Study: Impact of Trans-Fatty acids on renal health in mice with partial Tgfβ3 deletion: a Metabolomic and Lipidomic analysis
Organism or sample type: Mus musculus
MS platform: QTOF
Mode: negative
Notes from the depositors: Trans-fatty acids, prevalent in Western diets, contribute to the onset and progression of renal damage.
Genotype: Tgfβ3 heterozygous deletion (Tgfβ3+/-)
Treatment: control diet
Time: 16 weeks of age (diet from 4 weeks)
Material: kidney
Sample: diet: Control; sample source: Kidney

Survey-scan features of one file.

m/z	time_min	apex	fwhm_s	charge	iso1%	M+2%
480.311	3.83	1.4e5	10	1	24	4
666.399	3.83	7.3e3	12	1	35	-
283.264	3.83	7.1e3	10	1	21	-
548.297	3.85	6.9e3	10	1	31	-
303.233	3.88	4.1e4	8	1	21	3
279.233	3.90	1.3e4	8	1	24	-
456.182	3.90	4.6e3	9	1	32	-
413.212	3.90	3.9e3	9	1	32	-
698.425	3.90	3.9e3	13	1	46	18
470.160	3.90	3.9e3	9	1	29	-
415.210	3.91	6.5e3	10	1	22	14
568.363	4.03	6.0e4	16	1	28	7
508.341	4.03	9.0e3	16	1	28	-
373.954	4.20	5.4e3	25	-	-	-
620.357	4.26	5.9e3	16	1	33	-
255.233	4.40	1.6e4	9	1	22	-
432.182	4.40	1.2e4	9	1	22	-
446.161	4.40	8.3e3	10	1	29	-
417.208	4.40	8.1e3	11	-	-	-
401.163	4.40	6.4e3	9	1	23	26
403.228	4.40	5.7e3	9	1	23	-
323.220	4.40	5.1e3	11	1	18	-
385.190	4.40	3.9e3	11	1	21	-
391.209	4.41	1.5e4	11	1	22	6
389.213	4.41	7.3e3	10	1	22	-
365.209	4.41	6.7e3	10	1	19	-
384.161	4.41	4.9e3	10	1	42	-
525.303	4.43	1.0e4	43	-	-	-
419.257	4.43	3.9e3	14	1	27	-
524.300	4.50	3.8e4	45	-	-	-
437.267	4.55	4.6e3	46	-	-	-
464.315	4.66	1.2e4	11	1	25	-
329.249	4.66	4.5e3	10	1	35	-
373.954	4.75	4.9e3	24	-	-	-
415.228	4.90	6.7e3	11	1	24	-
281.249	4.91	2.7e4	9	1	21	-
417.224	4.91	1.2e4	11	1	22	-
458.198	4.91	1.0e4	10	1	28	-
472.177	4.91	7.5e3	10	1	26	-
443.223	4.91	6.7e3	11	1	29	-
349.236	4.91	5.1e3	11	1	22	-
391.225	4.91	4.8e3	10	1	19	-
411.206	4.91	4.6e3	11	1	19	-
410.177	4.91	4.3e3	10	1	33	-
427.179	4.93	6.2e3	11	1	28	-
429.244	4.93	4.0e3	11	1	31	-
492.195	4.98	6.7e3	9	1	42	38
473.274	4.98	4.9e3	9	1	30	-
502.224	5.00	1.2e4	11	1	28	10
465.305	5.61	5.6e4	12	1	28	9
180.988	5.91	4.0e3	70	-	-	-
283.265	6.26	9.1e3	11	1	18	-
419.240	6.26	6.8e3	12	1	26	-
460.213	6.26	5.0e3	12	1	29	-
474.192	6.26	4.4e3	11	1	27	-
445.239	6.28	4.2e3	14	1	29	-
178.978	6.88	4.6e3	671	-	-	-
532.022	7.43	3.9e3	264	-	-	-
812.508	7.46	4.6e3	29	1	54	-
458.003	7.51	6.5e3	263	-	-	-
180.987	7.80	4.0e3	151	-	-	-
355.029	7.96	9.1e3	149	-	-	-
281.010	8.13	7.3e3	150	-	-	-
373.954	8.25	8.2e3	148	-	-	-
384.984	8.30	6.0e3	263	-	-	-
338.984	8.38	5.0e3	264	-	-	-
812.510	8.83	3.8e3	15	1	49	-
190.929	9.36	4.0e3	563	-	-	-
485.274	9.41	3.8e3	12	-	-	-
547.323	9.43	4.1e4	12	1	32	7
521.323	9.43	2.0e4	12	1	34	7
576.276	9.43	4.6e3	13	1	35	-
566.247	9.45	2.5e4	13	1	35	34
556.218	9.45	2.0e4	17	1	32	71
206.973	9.45	9.7e3	637	1	8	5
162.983	9.45	7.3e3	881	1	6	-
519.327	9.45	4.8e3	12	1	38	-
533.343	9.45	4.3e3	13	1	37	-
146.939	9.46	5.5e3	594	-	-	-
91.912	9.48	7.0e3	37	-	-	-
174.956	9.61	1.4e4	592	-	-	-
798.528	9.81	5.7e3	20	1	53	-
116.929	9.88	9.3e3	1048	-	-	-
776.499	10.15	2.5e4	15	1	44	21
904.599	10.16	7.2e3	14	1	54	16
329.030	10.43	4.8e3	176	-	-	-
281.009	10.61	6.2e3	247	-	-	-
355.029	10.81	8.2e3	241	-	-	-
127.870	10.81	4.3e3	269	-	-	-
922.610	10.86	5.9e3	13	1	56	18
798.528	10.91	5.2e3	32	1	48	-
99.926	11.06	1.3e4	1237	-	-	-
1068.668	11.15	4.6e3	12	1	51	26
532.021	11.30	4.3e3	254	-	-	-
782.533	11.35	5.7e3	22	1	47	15
906.615	11.40	9.0e3	14	1	48	18
778.514	11.45	3.2e4	14	1	43	19
813.537	11.46	5.3e3	28	-	-	-
745.551	11.50	5.9e4	29	1	41	11
383.983	11.56	2.0e4	259	-	-	-
